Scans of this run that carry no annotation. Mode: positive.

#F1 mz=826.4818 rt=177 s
strong (>30%): 156.079 199.126 359.135 383.283 444.191 557.277
medium (5-30%): 116.043 128.082 142.062 171.128 182.043 200.129 213.143 256.176 270.193 331.138 360.138 384.287 397.300 430.174 445.193 468.338 513.278 558.281 571.294 711.418 808.470 826.480

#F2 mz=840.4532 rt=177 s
strong (>30%): 156.079 840.452
medium (5-30%): 100.083 116.043 128.081 182.097 213.143 243.156 270.193 372.185 383.283 460.186 462.201 469.267 598.296 746.198 837.466
weak (<5%): 121.039 180.028 198.041 357.172 359.134 373.185 381.268 442.172 513.242 806.222 838.463

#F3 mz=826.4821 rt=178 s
strong (>30%): 156.079 199.126 359.134 383.283 444.190 557.278
medium (5-30%): 100.083 116.044 128.082 171.129 182.044 182.098 200.129 213.143 243.156 256.177 270.194 331.138 384.287 397.299 430.174 445.193 468.340 469.343 513.275 558.281 571.294 826.482

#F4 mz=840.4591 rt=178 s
strong (>30%): 156.080 213.143 372.184 840.456
medium (5-30%): 100.083 116.043 128.081 157.083 180.027 182.098 198.040 243.155 270.192 336.154 373.186 381.268 383.283 425.295 442.174 460.185 462.203 469.268 513.238 598.293 599.294 746.194 806.218 837.463

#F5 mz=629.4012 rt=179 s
strong (>30%): 210.131 224.148
medium (5-30%): 211.135 225.151
weak (<5%): 100.083 166.065 196.152 210.096 337.203 355.251 593.113

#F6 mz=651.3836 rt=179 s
strong (>30%): 651.383
medium (5-30%): 210.132 224.149 265.091 297.120 365.150 379.167 397.178 398.180 411.194 492.254 524.281 619.357
weak (<5%): 100.083 232.115 253.054 255.070 279.109 366.153 380.164 412.197 493.257 506.268 525.283 538.298 620.361 648.383 649.384

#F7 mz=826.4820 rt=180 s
strong (>30%): 156.079 199.126 256.177 359.134 383.283 444.191 571.294
medium (5-30%): 100.082 116.044 128.081 182.043 182.097 213.143 243.156 270.194 331.138 360.138 384.288 430.174 445.193 468.339 557.278 558.280 572.297 584.315 711.416 808.474 826.480

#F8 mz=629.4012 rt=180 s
strong (>30%): 210.132
medium (5-30%): 211.135 224.148
weak (<5%): 100.083 225.152 337.204

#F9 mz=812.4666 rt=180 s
strong (>30%): 116.044 156.080 256.176 359.134 444.190
medium (5-30%): 100.083 128.081 182.045 182.097 213.142 244.176 257.180 270.194 331.138 360.137 371.282 383.283 430.174 445.194 446.192 454.322 456.340 557.278 558.279 571.295 584.314 794.456 812.466

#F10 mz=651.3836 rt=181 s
strong (>30%): 397.177 651.383
medium (5-30%): 210.132 297.119 365.149 398.181 411.194 492.253 524.280 619.357
weak (<5%): 100.083 211.134 224.150 232.116 253.055 255.070 265.092 279.108 298.124 366.154 377.234 379.166 493.256 525.284 538.299 620.360 648.381 649.386

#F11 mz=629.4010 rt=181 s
strong (>30%): 210.131
medium (5-30%): 211.135 224.148
weak (<5%): 100.083 225.151

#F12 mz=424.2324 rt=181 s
strong (>30%): 320.249 356.227 370.243
medium (5-30%): 88.045 102.062 120.075 321.252 334.265 357.230 358.225 371.246 372.240 377.051 388.253 392.204 394.202 406.221 424.231
weak (<5%): 335.269 352.277 359.226 389.254 390.253 393.210 408.219

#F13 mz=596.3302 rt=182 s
strong (>30%): 596.330
medium (5-30%): 210.132 363.181 383.189 483.242
weak (<5%): 100.083 145.042 146.094 162.070 182.096 196.115 211.135 224.147 263.122 281.135 301.128 319.213 364.186 384.186 401.200 402.204 476.268 477.273 484.248 560.311 568.334 593.419 594.337

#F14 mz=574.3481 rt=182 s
strong (>30%): 186.130 196.115 214.127 362.189
medium (5-30%): 86.065 168.117 183.082 187.133 197.117 215.131 218.123 232.138 234.134 262.129 270.156 331.213 347.222 363.190 447.281 546.350 547.355 574.348
weak (<5%): 83.018 112.084 132.077 157.065 301.133 571.335

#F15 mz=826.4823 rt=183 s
strong (>30%): 156.080 256.177 359.134 383.283 444.191 571.294
medium (5-30%): 100.083 116.044 128.082 182.043 182.098 199.126 213.143 243.156 257.180 331.138 360.137 384.287 445.194 468.339 499.260 572.298 584.314 711.417 808.470 826.482
weak (<5%): 157.083 446.192

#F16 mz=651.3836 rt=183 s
strong (>30%): 397.177 651.383
medium (5-30%): 210.131 297.120 365.149 398.180 492.254 524.281 619.357
weak (<5%): 100.083 211.135 224.148 232.116 253.054 255.070 265.092 279.108 298.123 366.153 377.234 379.166 382.178 411.193 493.259 525.283 538.299 620.358 648.385

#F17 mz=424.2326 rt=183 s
strong (>30%): 356.227 370.243
medium (5-30%): 120.075 320.249 357.230 358.224 371.247 372.241 388.254 392.205 394.202
weak (<5%): 88.045 102.062 321.252 334.265 359.227 390.252 393.208 406.221 408.218 424.232

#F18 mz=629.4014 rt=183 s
strong (>30%): 210.132
medium (5-30%): 211.135 224.148
weak (<5%): 100.083 225.152

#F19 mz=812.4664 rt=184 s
strong (>30%): 256.177 359.134 444.190 445.193
medium (5-30%): 116.044 182.044 257.181 270.193 331.139 360.137 383.282 430.174 446.191 454.323 499.261 557.278 558.280 584.314 812.465
weak (<5%): 100.083 123.091 141.104 199.125 332.140 410.237 481.248 697.401 794.455

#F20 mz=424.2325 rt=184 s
strong (>30%): 356.227 370.243
medium (5-30%): 120.075 320.249 357.230 358.225 371.247 372.241 388.254 392.205 394.202
weak (<5%): 88.045 102.062 321.252 334.265 359.227 393.208 406.221 408.218 424.232

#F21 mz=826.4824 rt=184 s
strong (>30%): 156.080 256.177 383.284 444.190 571.294
medium (5-30%): 100.083 116.044 128.082 157.083 182.044 182.098 213.143 243.155 257.180 331.138 359.134 360.137 384.287 445.194 446.192 468.339 499.260 572.297 584.314 711.417 808.471 826.482
weak (<5%): 573.296

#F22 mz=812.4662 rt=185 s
strong (>30%): 256.177 359.134 444.190
medium (5-30%): 116.044 123.090 182.044 257.180 331.138 360.137 445.194 446.193 454.322 499.259 557.278 558.281 584.314 812.465
weak (<5%): 100.083 141.104 199.126 332.141 369.267 383.283 430.174 481.249 566.304 697.400 794.456

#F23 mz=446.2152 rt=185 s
strong (>30%): 374.259 410.237 412.235
medium (5-30%): 375.262 411.241
weak (<5%): 233.096 413.237 444.290

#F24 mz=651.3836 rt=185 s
strong (>30%): 397.177 651.383
medium (5-30%): 210.131 239.038 265.092 297.119 365.149 366.150 398.182 492.253 524.280 619.357 648.383
weak (<5%): 100.083 211.134 220.151 232.116 250.127 255.070 279.110 298.123 376.166 377.235 411.194 493.255 525.284 620.359 649.386

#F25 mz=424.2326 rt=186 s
strong (>30%): 356.227 370.244
medium (5-30%): 120.075 320.249 357.230 358.225 371.247 372.241 388.254 392.205 394.202
weak (<5%): 88.045 102.062 321.252 334.265 359.228 393.208 406.221 408.218 424.233

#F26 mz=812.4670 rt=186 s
strong (>30%): 116.044 256.177 359.135 444.191
medium (5-30%): 182.044 257.180 331.138 360.137 383.283 430.174 445.194 446.192 454.323 499.260 557.278 558.281 584.315 812.466
weak (<5%): 100.083 123.091 141.103 199.126 332.141 369.268 471.264 481.249 697.401 794.456

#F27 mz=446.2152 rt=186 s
strong (>30%): 374.259 410.237
medium (5-30%): 214.036 375.262 411.240 412.235
weak (<5%): 107.058 151.010 196.025 233.095 413.240 444.292

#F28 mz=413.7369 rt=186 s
strong (>30%): 100.083 116.044 182.044 256.176 331.138 383.283
medium (5-30%): 98.997 101.086 121.038 123.091 126.996 141.103 150.069 154.046 183.047 201.106 243.155 257.180 332.142 341.234 359.134 360.137 384.286
weak (<5%): 70.031 135.056 264.109 276.093 304.162

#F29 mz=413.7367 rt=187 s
strong (>30%): 100.083 116.044 182.044 256.177 331.138 383.284
medium (5-30%): 101.086 121.039 123.091 126.996 150.069 154.046 201.106 243.156 257.180 332.142 341.235 359.134 384.286
weak (<5%): 70.031 98.997 117.047 135.056 141.103 183.047 276.093 304.162 360.138

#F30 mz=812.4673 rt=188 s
strong (>30%): 116.044 256.177 359.135 444.191 557.279
medium (5-30%): 100.083 123.091 182.044 199.126 257.180 331.139 332.142 360.138 383.284 430.175 445.194 446.192 454.323 471.265 481.249 499.261 558.282 559.282 570.302 584.317 697.400 812.466
weak (<5%): 431.177

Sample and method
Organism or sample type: Moorena bouillonii
Instrument: impact HD
Study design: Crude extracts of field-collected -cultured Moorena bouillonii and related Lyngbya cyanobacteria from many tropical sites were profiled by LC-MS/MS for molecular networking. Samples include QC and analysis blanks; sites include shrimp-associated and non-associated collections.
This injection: latitude and longitude as deposited: 13.65 N, 144.85 E; extract: dichloromethane-methanol (2:1); setting: Guam; material: cyanobacterial biomass; shrimp association: shrimp
Data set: Moorena bouillonii extracts
